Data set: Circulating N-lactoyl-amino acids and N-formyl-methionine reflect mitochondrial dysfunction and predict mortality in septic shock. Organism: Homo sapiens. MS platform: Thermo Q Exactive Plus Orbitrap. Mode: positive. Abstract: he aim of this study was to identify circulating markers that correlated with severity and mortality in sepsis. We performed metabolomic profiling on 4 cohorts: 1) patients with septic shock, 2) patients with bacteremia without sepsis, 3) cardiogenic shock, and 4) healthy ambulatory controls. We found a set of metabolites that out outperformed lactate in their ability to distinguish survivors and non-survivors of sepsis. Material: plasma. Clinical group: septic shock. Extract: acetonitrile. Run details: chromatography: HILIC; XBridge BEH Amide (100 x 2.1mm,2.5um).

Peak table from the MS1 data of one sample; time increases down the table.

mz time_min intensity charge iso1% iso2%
236.113 5.24 9.0e4 - - -
244.092 5.24 8.6e4 - - -
280.090 5.26 1.4e6 - - -
366.116 5.26 1.1e6 - - -
162.112 5.26 8.4e5 - - -
106.086 5.26 7.1e5 - - -
132.077 5.26 6.2e5 - - -
402.126 5.26 5.9e5 1 12 -
372.136 5.26 5.6e5 - - -
262.043 5.26 5.5e5 - - -
353.084 5.26 4.6e5 - - -
191.103 5.26 3.4e5 - - -
281.100 5.26 3.3e5 - - -
435.123 5.26 2.3e5 - - -
249.085 5.26 2.2e5 - - -
348.128 5.26 2.0e5 - - -
136.062 5.26 1.7e5 - - -
359.124 5.26 1.4e5 - - -
136.037 5.26 8.7e4 - - -
349.110 5.26 8.5e4 - - -
451.122 5.26 8.3e4 - - -
205.118 5.28 1.2e6 1 8 -
280.139 5.28 9.8e5 - - -
334.139 5.28 7.0e5 - - -
258.108 5.28 6.4e5 - - -
190.107 5.28 6.3e5 - - -
215.139 5.28 6.2e5 1 13 -
286.159 5.28 5.2e5 - - -
302.121 5.28 4.8e5 - - -
358.222 5.28 4.5e5 - - -
311.146 5.28 3.9e5 - - -
222.079 5.28 3.9e5 - - -
243.123 5.28 3.6e5 - - -
81.045 5.28 3.6e5 - - -
225.112 5.28 3.3e5 - - -
208.118 5.28 2.9e5 - - -
308.141 5.28 2.5e5 - - -
309.131 5.28 2.4e5 - - -
94.032 5.28 1.9e5 - - -
207.102 5.28 1.6e5 - - -
109.052 5.28 1.3e5 - - -
176.092 5.28 1.3e5 - - -
260.149 5.28 1.1e5 - - -
287.131 5.28 8.3e4 - - -
306.173 5.29 9.1e5 1 20 -
245.161 5.29 8.2e5 - - -
463.142 5.29 6.3e5 1 21 -
212.999 5.29 4.9e5 - - -
245.139 5.29 4.4e5 - - -
241.056 5.29 3.4e5 - - -
227.139 5.29 3.4e5 - - -
263.039 5.29 2.8e5 - - -
325.133 5.29 2.6e5 - - -
213.123 5.29 2.2e5 - - -
191.017 5.29 2.0e5 - - -
309.053 5.29 1.6e5 - - -
167.107 5.29 1.5e5 - - -
121.101 5.29 1.4e5 - - -
280.165 5.29 1.3e5 - - -
85.040 5.29 1.2e5 - - -
245.063 5.29 1.1e5 - - -
191.107 5.29 1.1e5 - - -
255.145 5.29 9.2e4 - - -
285.119 5.31 6.7e5 - - -
227.128 5.31 6.5e5 - - -
120.066 5.31 4.2e5 - - -
406.116 5.31 2.8e5 - - -
311.087 5.31 2.7e5 - - -
262.165 5.31 2.7e5 - - -
216.098 5.31 2.3e5 - - -
139.098 5.31 2.3e5 - - -
188.074 5.31 1.6e5 - - -
396.039 5.31 1.4e5 - - -
403.009 5.31 1.2e5 - - -
217.068 5.31 1.1e5 - - -
334.155 5.31 1.1e5 - - -
337.143 5.31 9.1e4 - - -
344.206 5.33 1.3e6 1 18 -
161.092 5.33 1.1e6 - - -
195.038 5.33 8.4e5 - - -
117.066 5.33 4.4e5 - - -
553.164 5.33 4.3e5 - - -
226.155 5.33 3.0e5 - - -
173.056 5.33 2.9e5 - - -
334.093 5.33 2.3e5 - - -
488.162 5.33 2.2e5 - - -
309.101 5.33 2.2e5 - - -
269.136 5.33 2.0e5 - - -
253.105 5.33 1.9e5 - - -
75.055 5.33 1.8e5 - - -
100.112 5.33 1.5e5 - - -
184.058 5.33 1.0e5 - - -
247.129 5.33 9.2e4 - - -
230.186 5.35 1.4e6 1 13 -
239.089 5.35 1.1e6 - - -
148.043 5.35 9.4e5 - - -
100.076 5.35 9.2e5 - - -
283.094 5.35 7.2e5 - - -
531.182 5.35 5.4e5 - - -
117.102 5.35 5.3e5 - - -
255.063 5.35 4.8e5 - - -
159.076 5.35 4.8e5 - - -
119.073 5.35 3.3e5 - - -
378.139 5.35 3.2e5 - - -
93.065 5.35 3.0e5 - - -
281.078 5.35 2.9e5 - - -
342.139 5.35 2.4e5 - - -
160.108 5.35 2.1e5 - - -
177.087 5.35 1.8e5 - - -
399.069 5.35 1.4e5 - - -
432.180 5.35 1.3e5 - - -
199.096 5.35 1.0e5 - - -
219.026 5.37 6.1e5 - - -
103.087 5.37 6.1e5 - - -
225.047 5.37 3.9e5 - - -
143.082 5.37 3.8e5 - - -
249.037 5.37 3.4e5 - - -
261.048 5.37 2.9e5 - - -
379.063 5.37 2.5e5 - - -
375.098 5.37 1.5e5 - - -
221.042 5.37 7.9e4 - - -
203.139 5.39 6.3e5 - - -
78.956 5.39 1.7e5 - - -
376.107 5.41 7.5e5 - - -
268.142 5.41 5.5e5 - - -
376.787 5.41 3.8e5 - - -
120.966 5.41 3.1e5 - - -
162.899 5.41 2.2e5 - - -
198.053 5.41 2.1e5 - - -
476.744 5.41 1.7e5 - - -
278.830 5.41 1.6e5 - - -
370.753 5.41 1.3e5 - - -
378.785 5.41 1.0e5 - - -
338.832 5.41 9.1e4 - - -
267.110 5.43 5.3e5 - - -
412.764 5.43 3.2e5 - - -
182.058 5.43 3.0e5 - - -
158.040 5.43 2.3e5 - - -
279.110 5.43 2.2e5 - - -
191.982 5.43 2.2e5 - - -
263.002 5.43 2.0e5 - - -
157.046 5.43 1.7e5 - - -
414.762 5.43 1.2e5 - - -
264.927 5.43 1.2e5 - - -
314.845 5.43 1.0e5 - - -
218.943 5.45 1.4e6 - - -
166.951 5.45 7.1e5 - - -
274.909 5.45 3.5e5 - - -
570.761 5.45 3.4e5 - - -
474.783 5.45 2.9e5 - - -
84.911 5.45 2.3e5 - - -
220.941 5.45 1.9e5 - - -
169.961 5.45 1.7e5 - - -
268.982 5.45 1.6e5 - - -
195.977 5.45 1.5e5 - - -
454.832 5.45 1.1e5 - - -
764.736 5.47 1.3e6 1 22 63
334.873 5.47 1.2e6 - - -
628.802 5.47 1.1e6 - - -
486.837 5.47 1.1e6 - - -
532.844 5.47 1.1e6 1 9 -
530.826 5.47 1.1e6 1 10 47
434.867 5.47 8.6e5 1 11 -
318.878 5.47 8.5e5 - - -
630.823 5.47 8.3e5 1 13 -
822.779 5.47 8.3e5 1 18 82
862.713 5.47 7.5e5 1 27 74
472.785 5.47 7.3e5 - - -
584.814 5.47 6.8e5 - - -
220.901 5.47 6.4e5 - - -
414.897 5.47 6.2e5 - - -
630.802 5.47 5.5e5 - - -
256.982 5.47 5.0e5 - - -
960.690 5.47 4.6e5 - - -
428.795 5.47 4.5e5 - - -
920.755 5.47 4.0e5 - - -
488.835 5.47 4.0e5 - - -
512.874 5.47 4.0e5 - - -
586.812 5.47 3.9e5 - - -
388.860 5.47 3.9e5 - - -
804.671 5.47 3.7e5 - - -
728.800 5.47 3.6e5 - - -
737.709 5.47 3.2e5 - - -
532.806 5.47 3.1e5 - - -
610.851 5.47 3.1e5 - - -
687.725 5.47 3.0e5 - - -
376.806 5.47 2.8e5 - - -
608.717 5.47 2.8e5 - - -
716.747 5.47 2.8e5 - - -
717.744 5.47 2.7e5 - - -
922.754 5.47 2.6e5 - - -
618.769 5.47 2.4e5 - - -
904.644 5.47 2.3e5 - - -
474.802 5.47 2.3e5 - - -
706.694 5.47 2.3e5 - - -
715.747 5.47 2.3e5 - - -
638.737 5.47 2.3e5 - - -
806.668 5.47 2.2e5 - - -
356.855 5.47 2.1e5 - - -
308.849 5.47 2.1e5 - - -
670.737 5.47 2.1e5 - - -
176.865 5.47 2.0e5 - - -
416.895 5.47 2.0e5 - - -
610.717 5.47 2.0e5 - - -
514.832 5.47 1.9e5 - - -
736.712 5.47 1.9e5 - - -
510.740 5.47 1.9e5 - - -
416.855 5.47 1.8e5 - - -
236.903 5.47 1.8e5 - - -
514.872 5.47 1.8e5 - - -
222.899 5.47 1.6e5 - - -
124.923 5.47 1.6e5 - - -
826.775 5.47 1.6e5 - - -
83.222 5.47 1.4e5 - - -
572.779 5.47 1.3e5 - - -
612.849 5.47 1.3e5 - - -
362.904 5.47 1.2e5 - - -
248.993 5.47 1.1e5 - - -
784.703 5.47 1.1e5 - - -
617.771 5.47 1.1e5 - - -
588.811 5.47 1.1e5 - - -
310.847 5.47 1.0e5 - - -
963.685 5.47 8.6e4 - - -
114.893 5.49 2.1e5 - - -
670.758 5.49 1.6e5 - - -
168.949 5.49 1.4e5 - - -
612.808 5.49 1.3e5 - - -
227.079 5.49 1.1e5 - - -
86.909 5.49 1.0e5 - - -
121.916 5.49 9.8e4 - - -
490.833 5.49 8.1e4 - - -
209.975 5.51 3.1e5 - - -
305.954 5.51 3.0e5 - - -
109.917 5.51 2.9e5 - - -
403.931 5.51 2.3e5 - - -
265.035 5.51 2.0e5 - - -
123.920 5.51 1.2e5 - - -
795.761 5.51 1.1e5 - - -
322.920 5.53 1.4e6 - - -
396.967 5.53 1.3e6 - - -
298.990 5.53 1.2e6 - - -
319.910 5.53 1.2e6 - - -
562.882 5.53 1.1e6 - - -
292.970 5.53 1.0e6 - - -
687.887 5.53 1.0e6 - - -
589.910 5.53 9.0e5 - - -
390.947 5.53 8.9e5 - - -
401.855 5.53 8.5e5 - - -
224.943 5.53 8.4e5 - - -
404.866 5.53 8.1e5 - - -
221.933 5.53 7.7e5 - - -
136.933 5.53 7.5e5 - - -
491.934 5.53 7.3e5 - - -
690.897 5.53 6.5e5 - - -
112.896 5.53 6.3e5 - - -
395.955 5.53 6.1e5 - - -
234.929 5.53 5.8e5 - - -
689.887 5.53 5.7e5 - - -
756.838 5.53 5.6e5 - - -
297.978 5.53 5.5e5 - - -
684.877 5.53 5.4e5 - - -
592.921 5.53 5.3e5 - - -
586.901 5.53 4.7e5 - - -
494.944 5.53 4.5e5 - - -
136.949 5.53 4.4e5 - - -
502.842 5.53 4.3e5 - - -
324.918 5.53 4.3e5 - - -
698.796 5.53 3.6e5 - - -
488.924 5.53 3.5e5 - - -
753.828 5.53 3.5e5 - - -
303.879 5.53 3.5e5 - - -
321.908 5.53 3.5e5 - - -
591.909 5.53 3.4e5 - - -
306.889 5.53 3.0e5 - - -
363.900 5.53 3.0e5 - - -
499.832 5.53 3.0e5 - - -
793.763 5.53 2.9e5 - - -
403.853 5.53 2.8e5 - - -
176.882 5.53 2.8e5 - - -
600.819 5.53 2.8e5 - - -
562.863 5.53 2.6e5 - - -
758.836 5.53 2.6e5 - - -
564.881 5.53 2.4e5 - - -
136.992 5.53 2.3e5 - - -
854.814 5.53 2.3e5 - - -
226.941 5.53 2.2e5 - - -
597.809 5.53 2.2e5 - - -
518.874 5.53 2.2e5 - - -
365.916 5.53 2.1e5 - - -
223.931 5.53 2.1e5 - - -
172.973 5.53 2.1e5 - - -
755.826 5.53 2.0e5 - - -
79.990 5.53 2.0e5 - - -
501.830 5.53 1.9e5 - - -
420.897 5.53 1.9e5 - - -
785.864 5.53 1.8e5 - - -
856.813 5.53 1.7e5 - - -
894.747 5.53 1.6e5 - - -
700.795 5.53 1.6e5 - - -
561.870 5.53 1.6e5 - - -
559.853 5.53 1.5e5 - - -
504.840 5.53 1.5e5 - - -
348.956 5.53 1.5e5 - - -
417.887 5.53 1.4e5 - - -
896.744 5.53 1.4e5 - - -
851.803 5.53 1.4e5 - - -
180.966 5.53 1.3e5 - - -
602.818 5.53 1.2e5 - - -
520.872 5.53 9.8e4 - - -
599.807 5.53 9.8e4 - - -
270.950 5.53 9.4e4 - - -
77.927 5.55 4.7e5 - - -
366.911 5.55 3.3e5 - - -
136.887 5.55 3.1e5 - - -
406.863 5.55 3.0e5 - - -
796.773 5.55 2.6e5 - - -
695.785 5.55 2.6e5 - - -
320.876 5.55 2.6e5 - - -
368.926 5.55 2.5e5 - - -
662.859 5.55 1.8e5 - - -
697.784 5.55 1.6e5 - - -
362.855 5.55 1.6e5 - - -
515.864 5.55 1.5e5 - - -
359.845 5.55 1.4e5 - - -
501.812 5.55 1.1e5 - - -
234.799 5.55 9.7e4 - - -
343.981 5.57 6.9e5 - - -
308.984 5.57 6.4e5 - - -
213.005 5.57 4.2e5 - - -
245.944 5.57 3.6e5 - - -
294.879 5.57 3.2e5 - - -
136.994 5.57 2.6e5 - - -
138.933 5.57 2.4e5 - - -
441.958 5.57 2.3e5 - - -
136.959 5.57 2.3e5 - - -
334.991 5.57 2.3e5 - - -
338.002 5.57 2.3e5 - - -
94.926 5.57 2.1e5 - - -
367.150 5.57 1.7e5 - - -
634.785 5.57 1.2e5 - - -
405.105 5.57 1.2e5 - - -
235.036 5.57 7.9e4 - - -
180.871 5.59 1.1e6 - - -
377.027 5.59 1.1e6 - - -
122.924 5.59 1.0e6 - - -
152.022 5.59 8.8e5 - - -
194.905 5.59 5.9e5 - - -
403.942 5.59 5.6e5 - - -
336.872 5.59 4.0e5 - - -
307.963 5.59 3.5e5 - - -
319.079 5.59 3.2e5 - - -
439.121 5.59 3.2e5 - - -
121.923 5.59 3.1e5 - - -
376.825 5.59 2.8e5 - - -
175.049 5.59 2.7e5 - - -
216.042 5.59 2.3e5 - - -
632.781 5.59 2.0e5 - - -
136.888 5.59 1.9e5 - - -
432.851 5.59 1.9e5 - - -
390.858 5.59 1.6e5 - - -
345.979 5.59 1.4e5 - - -
315.879 5.59 1.3e5 - - -
338.888 5.59 1.0e5 - - -
330.818 5.61 1.2e6 - - -
374.809 5.61 7.0e5 - - -
138.919 5.61 6.3e5 - - -
276.850 5.61 5.6e5 - - -
630.780 5.61 4.7e5 - - -
332.817 5.61 4.6e5 - - -
668.736 5.61 3.0e5 - - -
608.718 5.61 2.3e5 - - -
351.069 5.61 2.0e5 - - -
766.713 5.61 2.0e5 - - -
624.748 5.61 1.8e5 - - -
534.804 5.61 1.4e5 - - -
276.868 5.61 9.9e4 - - -
528.770 5.61 9.8e4 - - -
189.100 5.63 8.4e5 - - -
503.055 5.63 7.9e5 - - -
309.100 5.63 5.3e5 - - -
339.138 5.63 5.1e5 - - -
102.055 5.63 4.9e5 - - -
336.128 5.63 3.5e5 - - -
298.045 5.63 2.9e5 - - -
98.926 5.63 2.6e5 - - -
474.764 5.63 2.3e5 - - -
118.061 5.63 2.3e5 - - -
242.967 5.63 2.0e5 - - -
632.759 5.63 1.9e5 - - -
430.794 5.63 1.8e5 - - -
526.772 5.63 1.8e5 - - -
510.740 5.63 1.8e5 - - -
336.852 5.63 1.8e5 - - -
572.741 5.63 1.7e5 - - -
414.762 5.63 1.6e5 - - -
670.715 5.63 1.6e5 - - -
572.760 5.63 1.3e5 - - -
534.785 5.63 1.1e5 - - -
672.695 5.63 9.8e4 - - -
180.878 5.63 9.4e4 - - -
